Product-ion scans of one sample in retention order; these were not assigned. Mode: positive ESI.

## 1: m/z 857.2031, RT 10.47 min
{"peak_mz": [855.208, 857.206, 357.069, 358.067, 356.068, 299.070, 431.086, 355.069, 372.106, 374.100, 433.081, 373.096, 283.049, 223.065, 190.903, 359.070, 267.001, 286.008, 337.109],
 "intensity": [100, 84, 13, 9, 7, 4, 4, 3, 3, 3, 3, 3, 3, 3, 3, 2, 2, 2, 2]}

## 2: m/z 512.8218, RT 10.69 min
{"peak_mz": [282.281, 254.247, 283.281, 255.251, 310.311, 253.261, 271.275, 226.216, 281.298, 363.788, 243.241, 328.339, 272.282, 227.221, 381.790, 336.801, 408.790, 299.304, 311.307, 426.799],
 "intensity": [100, 69, 28, 20, 12, 11, 11, 11, 10, 7, 5, 5, 5, 5, 5, 5, 5, 4, 4, 4]}

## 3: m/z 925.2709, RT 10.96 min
{"peak_mz": [355.070, 922.010, 371.101, 356.070, 359.029, 429.088, 299.062, 357.068, 223.065, 341.021, 281.049, 431.087, 445.120, 285.010, 430.086, 297.084, 372.099, 923.005, 225.041, 300.063, 343.014, 360.028, 224.066, 266.996, 373.099, 503.105, 239.095, 446.113, 358.070, 361.024, 167.056, 342.025, 374.104, 301.064, 149.044, 504.111],
 "intensity": [100, 38, 35, 31, 29, 24, 22, 21, 19, 15, 15, 15, 14, 14, 13, 12, 11, 11, 8, 7, 7, 6, 6, 6, 5, 5, 5, 4, 4, 4, 4, 3, 3, 3, 3, 3]}

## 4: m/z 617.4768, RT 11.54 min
{"peak_mz": [559.518, 560.521, 615.578, 540.010, 477.986, 475.996, 561.520, 393.971, 558.012, 455.990, 289.941, 331.954, 413.966, 615.451],
 "intensity": [100, 40, 16, 14, 8, 6, 6, 5, 5, 4, 3, 3, 3, 3]}

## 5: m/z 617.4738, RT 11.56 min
{"peak_mz": [559.518, 560.520, 540.007, 561.530, 615.578, 558.017, 475.991, 455.986, 393.975, 477.985, 615.449],
 "intensity": [100, 42, 10, 7, 5, 4, 3, 3, 2, 2, 2]}

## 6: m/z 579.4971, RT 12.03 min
{"peak_mz": [579.497, 216.920, 90.978, 576.400, 206.890],
 "intensity": [100, 7, 4, 4, 4]}

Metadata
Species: Acinonyx jubatus
MS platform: maXis
Health: healthy
Material: feces
Treatment: pre-transition diet
Study: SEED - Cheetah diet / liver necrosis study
